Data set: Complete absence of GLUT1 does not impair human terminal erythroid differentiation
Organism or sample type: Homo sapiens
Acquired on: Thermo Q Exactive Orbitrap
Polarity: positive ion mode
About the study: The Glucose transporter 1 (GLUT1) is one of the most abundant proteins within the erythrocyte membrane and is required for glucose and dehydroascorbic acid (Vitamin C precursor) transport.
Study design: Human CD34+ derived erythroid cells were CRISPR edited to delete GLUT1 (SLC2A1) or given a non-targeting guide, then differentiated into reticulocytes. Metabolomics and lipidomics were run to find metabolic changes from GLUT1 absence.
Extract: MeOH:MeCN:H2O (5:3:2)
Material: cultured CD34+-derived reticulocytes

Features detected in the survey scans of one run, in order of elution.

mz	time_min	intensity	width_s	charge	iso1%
127.1231	0.56	1.4e5	4	-	-
117.9907	0.56	1.3e5	1	-	-
94.5921	0.56	1.1e5	2	-	-
98.0970	0.56	1.1e5	3	-	-
75.0331	0.56	9.0e4	2	-	-
86.0789	0.56	8.6e4	2	-	-
246.1194	0.56	8.6e4	2	-	-
91.0147	0.56	8.5e4	2	-	-
118.0352	0.56	8.4e4	2	-	-
81.5213	0.56	8.4e4	4	-	-
162.4409	0.56	7.9e4	2	-	-
143.0036	0.56	7.7e4	2	-	-
234.1810	0.56	7.5e4	2	-	-
124.0245	0.56	7.3e4	2	-	-
268.9477	0.56	6.5e4	1	-	-
91.5053	0.56	6.4e4	4	-	-
255.9386	0.56	6.4e4	2	-	-
159.0138	0.56	6.0e4	2	-	-
89.5456	0.56	5.7e4	2	-	-
66.0198	0.56	5.6e4	2	-	-
263.6487	0.56	5.3e4	1	-	-
91.5430	0.56	5.3e4	2	-	-
165.1128	0.56	5.0e4	2	-	-
184.9602	0.56	4.8e4	1	-	-
291.6398	0.56	4.8e4	2	-	-
136.0243	0.56	4.8e4	1	-	-
256.0749	0.56	4.7e4	1	-	-
142.0349	0.56	4.7e4	2	-	-
77.0737	0.56	4.4e4	2	-	-
179.9904	0.56	4.4e4	1	-	-
132.5785	0.56	4.2e4	2	-	-
193.1083	0.56	4.2e4	2	-	-
119.9878	0.56	4.0e4	1	-	-
103.1234	0.56	4.0e4	3	-	-
113.1095	0.56	4.0e4	3	-	-
202.9972	0.56	3.8e4	1	-	-
308.0908	0.56	3.7e4	2	-	-
300.6450	0.56	3.6e4	2	-	-
80.5404	0.56	3.5e4	1	-	-
216.1376	0.56	3.3e4	1	-	-
286.9580	0.56	3.3e4	1	-	-
267.0128	0.56	3.2e4	1	-	-
91.0065	0.56	3.1e4	2	-	-
144.9569	0.56	2.9e4	2	-	-
154.1225	0.56	2.8e4	1	-	-
149.9538	0.56	2.7e4	3	-	-
102.0554	0.57	9.3e4	2	-	-
305.1477	0.57	8.4e4	1	-	-
221.1242	0.57	7.3e4	3	-	-
117.1025	0.57	6.3e4	4	-	-
116.0709	0.57	2.2e5	2	-	-
133.0972	0.57	1.8e5	2	-	-
318.9369	0.57	1.8e5	1	-	-
250.9496	0.57	1.5e5	1	-	-
339.1847	0.57	1.0e5	1	-	-
139.0977	0.57	9.3e4	3	-	-
115.0869	0.57	6.2e4	2	-	-
262.1395	0.57	4.0e4	1	-	-
503.3176	0.57	3.9e4	3	-	-
301.1406	0.57	3.4e4	2	-	-
544.8932	0.58	2.8e5	1	-	-
156.0767	0.58	2.4e5	3	-	-
229.1545	0.58	2.4e5	4	-	-
680.8680	0.58	2.3e5	1	-	-
612.8806	0.58	2.2e5	1	-	-
748.8555	0.58	1.8e5	1	-	-
147.1623	0.58	1.8e5	4	-	-
628.8546	0.58	1.8e5	1	-	-
356.9052	0.58	1.8e5	1	-	-
696.8416	0.58	1.7e5	1	-	-
327.0510	0.58	1.6e5	2	-	-
560.8674	0.58	1.6e5	1	-	-
492.8799	0.58	1.5e5	1	-	-
816.8424	0.58	1.4e5	1	-	-
304.8920	0.58	1.3e5	1	-	-
764.8289	0.58	1.3e5	1	-	-
832.8163	0.58	1.3e5	1	-	-
440.8669	0.58	1.1e5	1	-	-
290.9156	0.58	9.7e4	1	-	-
130.1358	0.58	9.5e4	5	-	-
313.0352	0.58	7.8e4	1	-	-
198.1962	0.58	6.9e4	4	-	-
576.8415	0.58	6.3e4	1	-	-
848.7891	0.58	5.7e4	1	-	-
320.8667	0.58	5.6e4	1	-	-
644.8286	0.58	5.1e4	1	-	-
237.2048	0.58	3.6e4	1	-	-
886.7593	0.59	2.4e5	1	-	-
169.0947	0.59	1.9e5	2	-	-
828.8052	0.59	1.9e5	1	-	-
177.0609	0.59	1.8e5	2	-	-
298.1869	0.59	1.8e5	3	-	-
896.7927	0.59	1.7e5	1	-	-
600.8347	0.59	1.5e5	1	-	-
668.8219	0.59	1.5e5	1	-	-
312.9101	0.59	8.4e4	1	-	-
818.7718	0.60	2.6e5	1	-	-
342.8601	0.60	2.6e5	1	-	-
760.8186	0.60	2.5e5	1	-	-
206.8858	0.60	2.2e5	1	-	-
192.9100	0.60	1.9e5	2	-	-
638.9802	0.60	1.8e5	1	-	-
690.9938	0.60	1.8e5	1	-	-
413.2656	0.60	1.1e5	3	-	-
178.0586	0.60	6.0e4	2	-	-
158.1652	0.60	2.3e5	4	-	-
570.9930	0.60	1.7e5	2	-	-
698.7764	0.60	1.6e5	1	-	-
200.0404	0.60	6.8e4	2	-	-
616.8103	0.60	5.8e4	1	-	-
244.8704	0.61	1.9e5	2	-	-
151.9511	0.61	1.6e5	1	-	-
182.9021	0.61	1.3e5	8	-	-
124.0961	0.61	8.3e4	4	-	-
150.0139	0.61	2.7e5	3	-	-
206.0553	0.61	2.3e5	2	-	-
100.9175	0.61	1.7e5	3	-	-
165.9877	0.61	1.3e5	2	-	-
195.0990	0.61	6.4e4	3	-	-
374.9734	0.62	2.4e5	2	-	-
177.0247	0.62	2.1e5	3	-	-
617.0822	0.62	2.0e5	2	-	-
460.9390	0.62	1.7e5	2	-	-
190.1629	0.62	1.6e5	3	-	-
120.9665	0.62	1.6e5	3	-	-
402.9806	0.62	1.6e5	2	-	-
659.0671	0.62	1.6e5	2	-	-
675.0411	0.62	1.4e5	2	-	-
149.9928	0.62	1.4e5	2	-	-
135.0028	0.62	1.3e5	3	-	-
451.1206	0.62	1.2e5	2	-	-
192.9988	0.62	1.1e5	3	-	-
209.0126	0.62	1.1e5	2	-	-
619.0794	0.62	1.0e5	1	-	-
238.0451	0.62	8.8e4	3	-	-
230.9431	0.62	6.0e4	3	-	-
106.0504	0.62	2.7e5	2	-	-
488.8933	0.62	2.7e5	2	-	-
290.7658	0.62	2.7e5	2	-	-
490.8905	0.62	2.6e5	2	-	-
476.9138	0.62	2.5e5	2	-	-
530.8783	0.62	2.4e5	2	-	-
296.8212	0.62	2.3e5	3	-	-
394.9761	0.62	2.3e5	2	-	-
516.9010	0.62	2.2e5	2	-	-
194.1023	0.62	2.1e5	2	-	-
155.0427	0.62	2.0e5	2	-	-
548.8489	0.62	2.0e5	2	-	-
592.8305	0.62	1.9e5	2	-	-
514.9039	0.62	1.9e5	2	-	-
101.0715	0.62	1.9e5	2	-	-
418.9549	0.62	1.8e5	2	-	-
608.8048	0.62	1.8e5	1	-	-
460.9872	0.62	1.8e5	3	-	-
133.0611	0.62	1.8e5	2	-	-
588.8367	0.62	1.7e5	2	-	-
574.8594	0.62	1.7e5	2	-	-
546.8518	0.62	1.7e5	1	-	-
293.0565	0.62	1.6e5	1	-	-
422.6568	0.62	1.6e5	2	-	-
180.0035	0.62	1.5e5	2	-	-
648.7918	0.62	1.5e5	2	-	-
436.9606	0.62	1.5e5	2	-	-
281.0557	0.62	1.4e5	2	-	-
302.7454	0.62	1.4e5	2	-	-
434.9637	0.62	1.4e5	2	-	-
273.9231	0.62	1.3e5	3	-	-
334.7476	0.62	1.3e5	2	-	-
492.8877	0.62	1.2e5	2	-	-
664.7656	0.62	1.1e5	1	-	-
650.7886	0.62	1.1e5	2	-	-
205.1546	0.62	1.1e5	3	-	-
354.7796	0.62	9.4e4	4	-	-
677.0375	0.62	9.3e4	2	-	-
275.0670	0.62	9.3e4	4	-	-
282.8441	0.62	9.1e4	4	-	-
494.9187	0.62	8.8e4	1	-	-
414.7354	0.62	8.5e4	3	-	-
293.0842	0.62	8.5e4	2	-	-
622.7812	0.62	8.4e4	2	-	-
186.0164	0.62	8.3e4	2	-	-
324.9286	0.62	8.0e4	2	-	-
314.7792	0.63	2.7e5	2	-	-
346.7272	0.63	2.7e5	2	-	-
369.2495	0.63	2.7e5	1	-	-
207.9985	0.63	2.6e5	3	-	-
229.9802	0.63	2.6e5	2	-	-
448.6674	0.63	2.6e5	1	-	-
74.0973	0.63	2.5e5	1	-	-
164.0294	0.63	2.5e5	2	-	-
304.7427	0.63	2.3e5	2	-	-
255.1008	0.63	2.3e5	2	-	-
316.7762	0.63	2.3e5	2	-	-
386.7149	0.63	2.2e5	2	-	-
348.7244	0.63	2.2e5	2	-	-
381.0791	0.63	2.2e5	2	-	-
402.6887	0.63	2.1e5	2	-	-
372.7380	0.63	2.1e5	2	-	-
156.0268	0.63	2.1e5	2	-	-
441.0748	0.63	2.1e5	2	-	-
